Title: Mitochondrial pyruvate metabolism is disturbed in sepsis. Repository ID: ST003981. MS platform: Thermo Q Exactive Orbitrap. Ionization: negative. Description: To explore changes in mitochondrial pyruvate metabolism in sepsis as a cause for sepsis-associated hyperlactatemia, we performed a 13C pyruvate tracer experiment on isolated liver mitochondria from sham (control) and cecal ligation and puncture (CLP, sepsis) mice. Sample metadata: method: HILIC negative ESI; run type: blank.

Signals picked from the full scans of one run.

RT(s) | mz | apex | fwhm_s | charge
1510 | 280.154 | 1.0e6 | 80 | -
1510 | 367.295 | 8.7e5 | 33 | -
1510 | 522.355 | 5.2e5 | 18 | -
1510 | 253.092 | 3.0e5 | 7 | -
1511 | 128.072 | 7.5e5 | 29 | -
1511 | 116.035 | 3.1e5 | 29 | -
1513 | 295.238 | 4.0e5 | 31 | -
1513 | 296.205 | 8.6e5 | 18 | -
1514 | 239.176 | 5.3e5 | 17 | -
1514 | 294.134 | 3.4e5 | 14 | -
1515 | 201.149 | 4.7e5 | 16 | -
1515 | 356.261 | 3.2e5 | 24 | -
1516 | 303.228 | 1.1e6 | 16 | -
1516 | 540.374 | 4.0e5 | 13 | -
1516 | 342.299 | 3.4e5 | 11 | -
1516 | 320.185 | 3.3e5 | 15 | -
1516 | 305.222 | 3.2e5 | 14 | -
1516 | 284.186 | 2.7e6 | 34 | 1
1516 | 284.149 | 2.4e6 | 13 | 1
1516 | 357.237 | 1.9e6 | 28 | 1
1516 | 222.113 | 1.4e6 | 25 | -
1516 | 208.101 | 3.8e5 | 10 | -
1516 | 230.176 | 3.6e5 | 55 | -
1516 | 181.123 | 3.3e5 | 57 | -
1517 | 348.193 | 9.5e5 | 10 | -
1517 | 265.131 | 3.6e5 | 15 | -
1517 | 412.142 | 4.0e5 | 9 | -
1518 | 194.155 | 4.5e5 | 33 | -
1518 | 114.020 | 3.3e5 | 47 | -
1518 | 400.233 | 3.2e5 | 12 | -
1518 | 386.217 | 3.0e5 | 24 | -
1519 | 297.217 | 2.0e6 | 32 | -
1519 | 209.105 | 1.5e6 | 16 | -
1519 | 194.082 | 4.7e5 | 73 | -
1519 | 244.174 | 4.3e5 | 24 | -
1519 | 185.118 | 3.1e5 | 17 | -
1519 | 297.189 | 1.6e6 | 26 | -
1519 | 355.258 | 1.6e6 | 26 | -
1519 | 539.370 | 1.3e6 | 16 | -
1519 | 301.212 | 1.0e6 | 20 | -
1519 | 285.217 | 3.3e5 | 20 | -
1520 | 241.192 | 1.0e6 | 16 | -
1520 | 625.443 | 8.3e5 | 10 | 1
1520 | 299.196 | 3.2e5 | 37 | -
1520 | 252.160 | 1.9e6 | 109 | -
1520 | 134.025 | 3.1e5 | 60 | -
1521 | 207.150 | 9.3e5 | 21 | -
1521 | 172.958 | 5.2e5 | 61 | -
1521 | 328.248 | 4.8e5 | 19 | -
1521 | 298.220 | 3.4e5 | 25 | -
1521 | 239.148 | 3.1e5 | 17 | -
1521 | 151.076 | 3.2e5 | 14 | -
1521 | 372.321 | 3.2e5 | 29 | -
1523 | 242.165 | 4.2e5 | 10 | -
1523 | 86.061 | 3.0e5 | 16 | -
1523 | 425.337 | 6.7e6 | 18 | 1
1523 | 98.061 | 3.9e6 | 38 | -
1523 | 303.191 | 2.5e6 | 23 | 1
1523 | 312.126 | 1.4e6 | 11 | -
1523 | 271.174 | 3.2e5 | 18 | -
1523 | 343.222 | 3.2e5 | 56 | -
1524 | 154.124 | 1.2e6 | 12 | -
1524 | 236.201 | 7.1e5 | 15 | -
1524 | 355.295 | 5.3e5 | 39 | -
1524 | 240.153 | 4.0e5 | 3 | -
1524 | 553.386 | 1.3e6 | 9 | 1
1524 | 467.312 | 1.1e6 | 13 | -
1524 | 484.339 | 4.9e5 | 14 | -
1525 | 328.231 | 3.2e5 | 13 | -
1525 | 171.150 | 1.8e6 | 17 | -
1525 | 184.170 | 1.6e6 | 14 | -
1525 | 498.354 | 7.9e5 | 12 | -
1525 | 536.370 | 3.3e5 | 10 | -
1526 | 481.328 | 1.2e6 | 10 | 1
1526 | 399.285 | 3.3e5 | 27 | -
1526 | 363.227 | 3.1e5 | 13 | -
1527 | 253.144 | 2.6e6 | 12 | -
1527 | 413.301 | 9.5e5 | 18 | -
1527 | 272.149 | 6.5e5 | 15 | -
1527 | 264.244 | 5.7e5 | 28 | -
1527 | 580.470 | 5.4e5 | 13 | -
1527 | 537.354 | 3.5e5 | 9 | -
1527 | 240.166 | 3.2e5 | 8 | -
1528 | 322.162 | 5.6e5 | 12 | -
1528 | 344.169 | 4.8e5 | 26 | -
1528 | 209.154 | 8.1e5 | 14 | -
1528 | 291.170 | 3.6e5 | 12 | -
1528 | 234.121 | 3.2e5 | 15 | -
1529 | 523.375 | 1.3e6 | 12 | 1
1529 | 254.147 | 3.9e5 | 12 | -
1529 | 343.258 | 5.2e6 | 23 | 1
1530 | 525.391 | 2.1e6 | 9 | 1
1531 | 317.207 | 1.6e6 | 18 | -
1531 | 258.189 | 5.6e5 | 20 | -
1531 | 100.040 | 3.7e5 | 132 | -
1531 | 233.118 | 2.1e6 | 17 | -
1531 | 325.212 | 1.2e6 | 35 | -
1531 | 512.379 | 3.7e5 | 16 | -
1532 | 344.242 | 1.1e7 | 24 | 1
1532 | 257.186 | 3.5e6 | 20 | -
